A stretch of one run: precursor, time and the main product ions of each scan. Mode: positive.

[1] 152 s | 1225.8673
(373.274 | 999),
(391.284 | 775),
(355.263 | 440),
(374.276 | 231),
(392.287 | 177),
(817.581 | 109),
(356.266 | 108),
(407.278 | 76),
(371.257 | 61),
(818.583 | 51),
(389.267 | 48),
(337.252 | 42),
(375.280 | 30),
(393.289 | 25),
(408.281 | 18),
(819.588 | 16),
(372.260 | 16),
(390.272 | 14)

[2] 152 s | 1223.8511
(373.274 | 999),
(391.284 | 824),
(355.263 | 515),
(374.277 | 202),
(392.287 | 166),
(817.580 | 110),
(356.266 | 106),
(407.278 | 68),
(818.584 | 61),
(337.252 | 50),
(371.257 | 45),
(389.268 | 36),
(375.279 | 28),
(393.290 | 25),
(408.281 | 19),
(159.117 | 17),
(357.269 | 15),
(338.255 | 14)

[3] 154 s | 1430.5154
(373.273 | 999),
(391.283 | 998),
(355.263 | 509),
(374.277 | 277),
(392.287 | 257),
(817.579 | 237),
(407.278 | 165),
(356.266 | 148),
(818.586 | 114),
(371.257 | 78),
(389.267 | 69),
(337.251 | 68),
(375.278 | 59),
(393.292 | 50),
(408.282 | 40),
(819.585 | 39),
(799.566 | 29),
(390.273 | 26)

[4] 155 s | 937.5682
(413.304 | 999),
(414.308 | 284),
(373.272 | 229),
(395.294 | 208),
(355.263 | 188),
(415.316 | 141),
(391.282 | 84),
(431.313 | 79),
(396.297 | 75),
(374.277 | 55),
(356.265 | 54),
(371.258 | 46),
(389.269 | 38),
(397.307 | 38),
(432.315 | 33),
(411.289 | 28),
(416.319 | 27),
(353.247 | 27)

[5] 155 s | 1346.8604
(413.304 | 999),
(373.273 | 347),
(414.306 | 282),
(431.313 | 237),
(391.283 | 201),
(415.318 | 190),
(355.264 | 159),
(374.277 | 131),
(395.295 | 120),
(432.316 | 87),
(392.286 | 85),
(433.331 | 85),
(389.269 | 57),
(416.325 | 55),
(407.278 | 53),
(356.268 | 48),
(397.305 | 37),
(409.294 | 32)

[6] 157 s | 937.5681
(373.273 | 999),
(413.305 | 820),
(355.262 | 294),
(415.319 | 282),
(374.278 | 260),
(397.309 | 235),
(414.308 | 203),
(395.294 | 118),
(356.265 | 97),
(398.313 | 69),
(197.082 | 69),
(416.325 | 56),
(431.315 | 54),
(396.298 | 48),
(391.282 | 42),
(375.278 | 38),
(247.168 | 36),
(353.245 | 34)

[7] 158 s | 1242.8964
(373.275 | 999),
(426.322 | 354),
(817.583 | 275),
(374.278 | 266),
(818.585 | 130),
(391.284 | 112),
(355.263 | 93),
(427.324 | 76),
(799.571 | 45),
(431.276 | 31),
(375.279 | 30),
(819.587 | 29),
(800.574 | 28),
(392.287 | 23),
(356.267 | 20),
(409.295 | 15),
(781.561 | 11),
(839.562 | 11)

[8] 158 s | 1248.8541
(373.274 | 999),
(431.277 | 906),
(374.277 | 697),
(432.280 | 243),
(839.563 | 239),
(426.321 | 233),
(427.323 | 212),
(375.280 | 184),
(449.286 | 178),
(818.584 | 169),
(840.565 | 132),
(819.589 | 123),
(355.262 | 118),
(391.283 | 89),
(356.266 | 87),
(817.582 | 77),
(392.286 | 71),
(428.326 | 69)

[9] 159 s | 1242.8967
(373.274 | 999),
(426.321 | 292),
(374.277 | 223),
(817.581 | 184),
(355.263 | 105),
(391.284 | 95),
(818.584 | 85),
(431.276 | 82),
(427.324 | 78),
(799.570 | 45),
(375.280 | 31),
(356.265 | 27),
(819.587 | 27),
(800.572 | 24),
(392.286 | 22),
(429.260 | 19),
(432.278 | 17),
(449.286 | 17)

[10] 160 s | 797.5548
(373.273 | 999),
(355.263 | 598),
(374.276 | 260),
(356.266 | 165),
(389.267 | 146),
(353.247 | 141),
(371.257 | 96),
(247.169 | 62),
(337.252 | 51),
(354.251 | 43),
(159.116 | 41),
(245.154 | 41),
(390.271 | 39),
(335.237 | 39),
(161.132 | 37),
(207.138 | 35),
(261.183 | 33),
(147.116 | 31)

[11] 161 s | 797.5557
(373.272 | 999),
(355.262 | 705),
(374.276 | 188),
(389.268 | 148),
(356.265 | 145),
(353.247 | 142),
(371.256 | 106),
(247.169 | 101),
(147.116 | 62),
(337.250 | 60),
(357.275 | 58),
(213.163 | 55),
(335.237 | 46),
(159.118 | 42),
(245.155 | 40),
(390.269 | 40),
(375.277 | 38),
(207.136 | 38)

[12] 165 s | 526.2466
(197.081 | 999),
(169.087 | 161),
(147.121 | 157),
(151.075 | 152),
(180.091 | 150),
(126.021 | 138),
(123.117 | 130),
(185.128 | 108),
(198.088 | 108),
(133.101 | 107),
(206.048 | 105),
(151.049 | 104),
(506.320 | 103),
(161.134 | 101),
(159.114 | 100),
(275.129 | 98),
(237.105 | 97),
(357.279 | 95)

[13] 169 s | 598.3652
(180.102 | 999),
(181.105 | 184),
(303.169 | 101),
(304.173 | 64),
(470.265 | 31),
(124.075 | 31),
(345.181 | 24),
(305.180 | 20),
(471.267 | 18),
(182.106 | 17),
(126.091 | 15)

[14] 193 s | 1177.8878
(357.280 | 999),
(358.283 | 678),
(375.290 | 482),
(785.593 | 273),
(786.596 | 185),
(339.268 | 155),
(376.293 | 101),
(359.285 | 66),
(767.581 | 55),
(357.900 | 51),
(393.299 | 47),
(340.272 | 36),
(787.597 | 35),
(768.583 | 25),
(358.247 | 24),
(321.257 | 22),
(243.211 | 21),
(195.138 | 20)

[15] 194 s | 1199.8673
(415.282 | 999),
(416.285 | 237),
(433.292 | 216),
(807.573 | 149),
(808.577 | 81),
(434.295 | 56),
(417.286 | 32),
(809.578 | 22),
(357.278 | 15),
(435.299 | 14)

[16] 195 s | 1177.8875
(357.280 | 999),
(358.283 | 315),
(375.289 | 202),
(785.592 | 135),
(339.268 | 67),
(786.595 | 55),
(376.292 | 40),
(357.240 | 34),
(359.285 | 32),
(767.581 | 23),
(393.299 | 18),
(340.271 | 17),
(787.598 | 12),
(768.582 | 11),
(357.900 | 10),
(321.257 | 10),
(243.210 | 10)

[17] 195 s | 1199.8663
(415.282 | 999),
(433.293 | 262),
(416.285 | 245),
(807.573 | 162),
(413.266 | 101),
(808.574 | 74),
(434.296 | 67),
(417.288 | 38),
(414.268 | 31),
(809.576 | 22),
(357.278 | 12)

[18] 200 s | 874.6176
(482.323 | 999),
(184.073 | 471),
(483.325 | 232),
(104.107 | 231),
(464.313 | 84),
(484.329 | 52),
(465.316 | 35),
(311.258 | 35),
(185.075 | 33),
(337.270 | 21),
(282.278 | 20),
(186.075 | 19),
(299.251 | 19),
(283.289 | 18),
(258.108 | 18),
(357.273 | 17),
(479.351 | 15),
(465.271 | 12)

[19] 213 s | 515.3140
(459.247 | 999),
(313.273 | 398),
(104.106 | 353),
(146.981 | 334),
(460.250 | 121),
(240.099 | 52),
(415.221 | 48),
(184.073 | 41),
(479.334 | 31),
(164.990 | 29),
(478.327 | 29),
(314.276 | 27),
(216.977 | 26),
(478.260 | 26),
(515.315 | 26),
(105.108 | 26),
(137.131 | 21),
(176.992 | 21)

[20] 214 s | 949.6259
(496.339 | 999),
(184.073 | 377),
(497.342 | 216),
(104.107 | 205),
(498.346 | 68),
(478.331 | 61),
(518.321 | 56),
(185.074 | 44),
(519.325 | 28),
(258.104 | 27),
(479.330 | 26),
(459.243 | 22),
(313.275 | 14),
(479.269 | 14),
(126.019 | 11),
(499.344 | 11)

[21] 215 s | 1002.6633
(496.338 | 999),
(518.321 | 768),
(184.073 | 446),
(104.106 | 406),
(459.248 | 271),
(519.325 | 214),
(497.342 | 201),
(991.673 | 164),
(498.348 | 89),
(478.327 | 84),
(992.672 | 65),
(508.338 | 64),
(460.255 | 56),
(479.337 | 45),
(105.110 | 39),
(520.335 | 38),
(993.677 | 33),
(509.348 | 33)

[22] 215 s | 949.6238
(496.339 | 999),
(184.072 | 435),
(497.342 | 345),
(104.106 | 181),
(518.321 | 71),
(478.327 | 61),
(498.345 | 45),
(258.106 | 28),
(459.252 | 28),
(313.272 | 26),
(479.332 | 22),
(519.331 | 20),
(161.129 | 19),
(125.004 | 19),
(86.097 | 18),
(186.076 | 18),
(520.334 | 17),
(309.125 | 16)

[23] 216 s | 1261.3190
(518.320 | 999),
(104.106 | 482),
(1013.655 | 332),
(519.324 | 325),
(459.248 | 252),
(184.073 | 169),
(1014.656 | 156),
(496.339 | 156),
(1010.644 | 98),
(497.342 | 97),
(1011.154 | 91),
(510.354 | 69),
(520.329 | 67),
(460.248 | 65),
(1011.651 | 63),
(1015.660 | 61),
(86.095 | 56),
(105.109 | 52)

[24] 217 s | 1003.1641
(496.338 | 999),
(518.320 | 753),
(184.073 | 389),
(104.106 | 363),
(497.342 | 325),
(519.324 | 233),
(459.248 | 228),
(991.668 | 125),
(992.675 | 112),
(460.250 | 90),
(498.342 | 59),
(478.326 | 51),
(520.326 | 49),
(510.351 | 46),
(508.337 | 30),
(185.077 | 29),
(461.256 | 26),
(599.440 | 26)

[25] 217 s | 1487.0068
(496.339 | 999),
(991.671 | 551),
(992.675 | 290),
(497.342 | 250),
(104.106 | 113),
(184.073 | 100),
(993.678 | 90),
(498.343 | 50),
(478.330 | 34),
(599.437 | 28),
(510.355 | 26),
(1486.992 | 17),
(994.683 | 14)

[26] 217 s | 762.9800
(184.073 | 999),
(104.105 | 341),
(459.247 | 192),
(518.320 | 148),
(185.077 | 89),
(515.311 | 76),
(478.328 | 63),
(515.809 | 63),
(485.779 | 62),
(519.322 | 54),
(496.335 | 46),
(240.096 | 44),
(86.095 | 41),
(313.274 | 36),
(762.977 | 35),
(460.248 | 33),
(479.330 | 32),
(516.315 | 32)

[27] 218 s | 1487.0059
(496.339 | 999),
(991.671 | 528),
(497.341 | 304),
(992.675 | 253),
(184.074 | 157),
(993.674 | 98),
(104.106 | 88),
(498.347 | 56),
(478.328 | 55),
(599.440 | 40),
(510.351 | 30),
(600.440 | 18),
(518.318 | 17),
(479.338 | 17),
(185.079 | 14),
(994.680 | 13),
(86.097 | 12),
(1487.004 | 11)

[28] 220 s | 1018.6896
(184.073 | 999),
(496.339 | 588),
(522.354 | 393),
(497.341 | 192),
(104.106 | 150),
(523.357 | 145),
(518.321 | 125),
(519.324 | 111),
(1018.691 | 77),
(478.329 | 69),
(459.247 | 60),
(185.076 | 59),
(520.326 | 56),
(460.252 | 43),
(498.347 | 33),
(524.361 | 27),
(504.346 | 24),
(105.110 | 22)

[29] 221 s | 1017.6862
(184.074 | 999),
(496.340 | 625),
(522.355 | 401),
(518.322 | 218),
(497.342 | 187),
(1017.685 | 161),
(104.106 | 154),
(523.358 | 133),
(519.325 | 131),
(459.248 | 101),
(185.076 | 68),
(460.251 | 47),
(478.330 | 41),
(498.345 | 36),
(520.328 | 28),
(524.359 | 26),
(1013.658 | 24),
(510.356 | 24)

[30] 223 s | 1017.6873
(184.074 | 999),
(496.340 | 807),
(522.354 | 585),
(104.106 | 370),
(518.320 | 356),
(497.341 | 274),
(1017.686 | 233),
(519.324 | 186),
(459.248 | 175),
(523.358 | 149),
(460.249 | 76),
(185.076 | 73),
(520.327 | 63),
(478.330 | 56),
(498.346 | 52),
(504.346 | 41),
(1013.654 | 41),
(524.360 | 39)

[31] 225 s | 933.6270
(496.338 | 999),
(184.073 | 553),
(497.342 | 342),
(104.106 | 230),
(485.266 | 106),
(518.325 | 97),
(459.246 | 91),
(478.334 | 86),
(498.344 | 86),
(544.335 | 63),
(522.360 | 56),
(504.351 | 34),
(82.904 | 31),
(481.296 | 31),
(460.255 | 29),
(704.414 | 29),
(499.359 | 28),
(507.273 | 28)

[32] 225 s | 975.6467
(496.340 | 999),
(482.358 | 369),
(184.073 | 365),
(497.342 | 296),
(104.107 | 264),
(544.334 | 199),
(480.342 | 160),
(478.332 | 145),
(518.321 | 142),
(485.265 | 123),
(519.322 | 115),
(459.247 | 95),
(483.362 | 80),
(522.354 | 61),
(498.338 | 58),
(481.345 | 57),
(545.342 | 53),
(460.256 | 52)

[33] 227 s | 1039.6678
(522.353 | 999),
(104.106 | 702),
(544.336 | 681),
(518.320 | 594),
(184.072 | 485),
(459.247 | 241),
(485.264 | 225),
(545.339 | 200),
(519.325 | 179),
(1039.667 | 152),
(523.360 | 130),
(460.256 | 98),
(504.343 | 96),
(496.337 | 81),
(486.270 | 74),
(546.342 | 72),
(146.980 | 70),
(105.110 | 40)

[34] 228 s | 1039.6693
(522.355 | 999),
(544.335 | 640),
(518.320 | 604),
(104.106 | 591),
(184.073 | 531),
(485.263 | 268),
(545.338 | 176),
(519.325 | 158),
(523.356 | 146),
(459.249 | 122),
(1039.669 | 90),
(460.254 | 74),
(496.340 | 74),
(486.265 | 64),
(105.109 | 62),
(504.341 | 61),
(534.523 | 52),
(536.367 | 43)

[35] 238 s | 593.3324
(301.154 | 999),
(180.102 | 571),
(184.073 | 466),
(302.158 | 197),
(293.210 | 134),
(181.108 | 105),
(303.165 | 96),
(273.157 | 83),
(305.191 | 82),
(466.238 | 82),
(299.142 | 71),
(126.088 | 70),
(205.128 | 51),
(165.129 | 49),
(111.116 | 48),
(122.058 | 48),
(199.156 | 48),
(86.095 | 47)

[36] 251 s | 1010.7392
(546.352 | 999),
(547.355 | 362),
(487.280 | 300),
(104.106 | 182),
(525.373 | 139),
(184.071 | 136),
(524.368 | 104),
(488.279 | 73),
(526.377 | 55),
(548.353 | 49),
(146.981 | 44),
(341.303 | 38),
(506.358 | 29),
(526.291 | 28),
(489.290 | 28),
(547.278 | 24),
(105.112 | 23),
(544.337 | 20)

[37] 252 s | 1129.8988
(359.294 | 999),
(360.297 | 260),
(341.283 | 177),
(149.131 | 63),
(323.271 | 61),
(195.137 | 51),
(263.201 | 47),
(177.162 | 45),
(209.155 | 43),
(361.299 | 43),
(237.184 | 38),
(342.286 | 35),
(163.147 | 34),
(169.123 | 34),
(223.169 | 33),
(191.179 | 32),
(235.169 | 31),
(249.186 | 31)

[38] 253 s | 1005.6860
(524.371 | 999),
(184.073 | 361),
(525.372 | 279),
(104.106 | 127),
(546.351 | 62),
(506.358 | 59),
(526.377 | 37),
(341.303 | 26),
(487.281 | 24),
(507.360 | 23),
(185.077 | 23),
(547.355 | 15),
(482.327 | 14),
(258.111 | 12)

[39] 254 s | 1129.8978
(359.294 | 999),
(360.294 | 377),
(341.285 | 230),
(546.352 | 229),
(524.374 | 192),
(756.553 | 141),
(263.199 | 120),
(104.105 | 119),
(184.074 | 109),
(487.275 | 103),
(323.271 | 96),
(195.132 | 79),
(249.188 | 79),
(189.163 | 78),
(525.372 | 77),
(163.146 | 75),
(231.212 | 70),
(205.161 | 69)

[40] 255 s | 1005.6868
(524.370 | 999),
(184.073 | 398),
(525.373 | 299),
(104.106 | 156),
(526.377 | 71),
(506.362 | 63),
(546.353 | 42),
(507.362 | 27),
(185.075 | 24),
(341.304 | 21),
(524.253 | 20),
(526.290 | 17),
(487.274 | 14),
(482.334 | 14),
(258.107 | 14),
(86.096 | 12)

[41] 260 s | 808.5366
(184.073 | 999),
(487.278 | 544),
(104.106 | 467),
(546.350 | 437),
(488.282 | 210),
(547.354 | 155),
(146.982 | 119),
(543.340 | 75),
(185.078 | 68),
(489.280 | 52),
(524.365 | 52),
(548.349 | 51),
(806.023 | 50),
(176.989 | 47),
(547.294 | 45),
(105.110 | 45),
(543.845 | 43),
(124.995 | 41)

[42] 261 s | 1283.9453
(184.073 | 999),
(524.370 | 393),
(760.586 | 250),
(525.375 | 228),
(761.589 | 132),
(1283.953 | 127),
(104.105 | 113),
(546.351 | 48),
(185.074 | 46),
(762.592 | 45),
(526.376 | 32),
(488.290 | 29),
(487.285 | 26),
(538.385 | 24),
(758.564 | 21),
(525.284 | 21),
(105.107 | 21),
(198.090 | 18)

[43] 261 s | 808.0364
(184.073 | 999),
(487.280 | 697),
(546.352 | 536),
(104.106 | 193),
(488.281 | 159),
(547.356 | 147),
(86.097 | 133),
(185.075 | 101),
(146.982 | 85),
(548.352 | 51),
(489.281 | 50),
(147.986 | 47),
(751.518 | 42),
(524.366 | 41),
(623.497 | 40),
(626.527 | 39),
(487.168 | 39),
(110.107 | 35)

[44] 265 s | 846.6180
(546.352 | 999),
(487.279 | 579),
(104.106 | 250),
(547.355 | 222),
(488.283 | 139),
(548.357 | 46),
(146.981 | 29),
(489.284 | 21),
(105.110 | 16),
(86.096 | 15),
(341.306 | 14)

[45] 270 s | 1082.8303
(782.566 | 999),
(783.570 | 471),
(723.493 | 382),
(146.982 | 261),
(599.500 | 157),
(724.493 | 132),
(784.573 | 90),
(577.520 | 80),
(600.502 | 71),
(780.557 | 60),
(86.096 | 55),
(725.500 | 37),
(164.994 | 35),
(578.525 | 32),
(597.485 | 30),
(546.350 | 29),
(783.467 | 27),
(184.073 | 24)

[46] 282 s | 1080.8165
(782.565 | 999),
(783.568 | 371),
(723.492 | 311),
(146.981 | 302),
(599.501 | 206),
(724.495 | 160),
(784.568 | 140),
(780.551 | 74),
(600.501 | 68),
(577.517 | 64),
(164.992 | 42),
(578.523 | 42),
(86.095 | 41),
(785.594 | 40),
(725.496 | 36),
(577.464 | 18),
(780.423 | 17),
(778.544 | 16)

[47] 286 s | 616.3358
(321.239 | 999),
(616.342 | 300),
(299.259 | 147),
(322.242 | 138),
(140.067 | 121),
(344.084 | 101),
(245.229 | 77),
(300.262 | 77),
(343.079 | 72),
(310.101 | 69),
(415.259 | 63),
(281.974 | 62),
(156.150 | 56),
(170.040 | 55),
(184.071 | 55),
(177.111 | 53),
(297.091 | 53),
(203.091 | 52)

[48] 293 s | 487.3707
(487.367 | 999),
(197.081 | 105),
(485.358 | 104),
(484.395 | 60),
(94.062 | 59),
(197.046 | 59),
(140.069 | 57),
(217.199 | 56),
(451.289 | 56),
(157.125 | 53),
(320.274 | 53),
(343.322 | 51),
(367.159 | 50),
(115.040 | 48),
(410.320 | 47),
(231.136 | 45),
(231.209 | 45),
(298.215 | 45)

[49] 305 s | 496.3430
(184.073 | 999),
(104.105 | 142),
(322.350 | 134),
(155.011 | 86),
(86.093 | 73),
(355.317 | 71),
(105.071 | 66),
(142.033 | 61),
(179.096 | 61),
(124.990 | 58),
(185.059 | 58),
(478.341 | 58),
(98.985 | 56),
(313.269 | 56),
(324.350 | 56),
(493.323 | 56),
(143.015 | 54),
(199.036 | 54)

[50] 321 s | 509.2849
(509.287 | 999),
(95.086 | 121),
(369.348 | 111),
(203.181 | 109),
(161.132 | 108),
(165.163 | 103),
(149.134 | 93),
(142.028 | 84),
(121.101 | 81),
(135.115 | 80),
(175.147 | 80),
(219.210 | 72),
(163.149 | 71),
(229.191 | 64),
(148.036 | 59),
(123.121 | 58),
(133.106 | 58),
(369.286 | 55)

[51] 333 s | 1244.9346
(782.565 | 999),
(783.567 | 471),
(723.492 | 230),
(784.572 | 142),
(724.497 | 126),
(146.982 | 111),
(599.501 | 86),
(600.503 | 58),
(780.559 | 50),
(184.069 | 50),
(599.431 | 38),
(725.505 | 36),
(781.561 | 29),
(785.568 | 27),
(577.506 | 26),
(86.101 | 25),
(782.424 | 25),
(441.233 | 24)

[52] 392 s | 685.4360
(685.435 | 999),
(496.269 | 224),
(282.278 | 221),
(497.279 | 180),
(164.008 | 122),
(264.281 | 114),
(355.254 | 109),
(247.235 | 104),
(198.155 | 99),
(252.255 | 99),
(313.275 | 99),
(117.090 | 96),
(184.072 | 88),
(666.620 | 86),
(177.093 | 83),
(299.255 | 83),
(300.292 | 83),
(439.211 | 83)

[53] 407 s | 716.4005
(119.085 | 999),
(184.073 | 720),
(303.179 | 173),
(159.048 | 109),
(237.100 | 98),
(700.379 | 98),
(221.103 | 95),
(111.041 | 87),
(269.123 | 87),
(115.051 | 83),
(185.031 | 77),
(699.366 | 77),
(137.012 | 76),
(171.012 | 76),
(181.036 | 76),
(185.076 | 76),
(129.049 | 73),
(263.105 | 73)

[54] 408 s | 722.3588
(184.074 | 999),
(722.355 | 348),
(185.076 | 178),
(282.278 | 93),
(540.500 | 72),
(119.085 | 58),
(203.179 | 52),
(117.035 | 51),
(541.513 | 51),
(96.079 | 46),
(590.607 | 44),
(130.061 | 42),
(184.036 | 42),
(174.005 | 40),
(253.109 | 40),
(115.072 | 38),
(121.096 | 38),
(189.169 | 38)

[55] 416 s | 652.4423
(435.300 | 999),
(218.153 | 936),
(436.302 | 322),
(219.158 | 205),
(184.073 | 123),
(264.268 | 85),
(437.306 | 79),
(435.236 | 76),
(178.124 | 56),
(218.097 | 46),
(258.187 | 43),
(300.293 | 38),
(438.309 | 34),
(282.265 | 34),
(437.264 | 34),
(281.275 | 31),
(636.409 | 31),
(265.269 | 30)

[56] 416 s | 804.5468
(184.073 | 999),
(146.983 | 103),
(86.097 | 101),
(621.477 | 93),
(625.509 | 76),
(745.476 | 64),
(623.503 | 47),
(804.549 | 41),
(603.525 | 39),
(622.484 | 38),
(749.502 | 37),
(164.993 | 37),
(599.513 | 33),
(746.477 | 32),
(266.281 | 31),
(619.487 | 31),
(622.611 | 31),
(171.119 | 30)

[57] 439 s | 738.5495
(738.549 | 999),
(184.075 | 828),
(185.076 | 174),
(186.079 | 50),
(735.577 | 50),
(484.294 | 45),
(674.698 | 44),
(104.100 | 42),
(205.194 | 41),
(300.294 | 41),
(109.089 | 39),
(496.325 | 38),
(601.957 | 36),
(499.500 | 35),
(537.515 | 35),
(308.244 | 34),
(340.223 | 34),
(366.222 | 34)

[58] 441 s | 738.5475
(738.548 | 999),
(184.073 | 574),
(185.077 | 114),
(186.076 | 85),
(99.080 | 48),
(227.128 | 42),
(233.118 | 42),
(84.968 | 40),
(292.160 | 39),
(60.058 | 38),
(567.381 | 38),
(696.609 | 38),
(283.260 | 37),
(466.282 | 37),
(143.002 | 35),
(146.979 | 34),
(117.089 | 33),
(554.361 | 33)

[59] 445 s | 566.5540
(264.270 | 999),
(282.278 | 447),
(265.272 | 264),
(310.313 | 242),
(283.283 | 200),
(311.315 | 143),
(252.270 | 134),
(292.297 | 117),
(300.285 | 92),
(284.297 | 90),
(109.104 | 73),
(183.140 | 71),
(564.602 | 71),
(327.308 | 70),
(299.302 | 68),
(255.218 | 66),
(240.268 | 64),
(256.264 | 64)

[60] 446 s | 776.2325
(355.070 | 999),
(299.062 | 798),
(359.029 | 602),
(285.010 | 586),
(223.065 | 576),
(371.101 | 572),
(184.073 | 550),
(356.068 | 484),
(167.058 | 444),
(429.082 | 314),
(146.981 | 281),
(357.070 | 253),
(373.079 | 241),
(225.044 | 229),
(341.017 | 229),
(297.079 | 222),
(360.034 | 215),
(415.040 | 213)

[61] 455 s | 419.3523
(153.055 | 999),
(154.059 | 124),
(125.057 | 114),
(419.346 | 40),
(149.029 | 38),
(223.118 | 36),
(181.085 | 34),
(141.056 | 31),
(221.046 | 30),
(149.134 | 29),
(155.063 | 24),
(167.069 | 23)

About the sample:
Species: Mus musculus
Acquired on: impact
Genotype: ApoE knockout
Material: feces
Study: ApoE-Knockout Mice Hypoxia Antibiotics
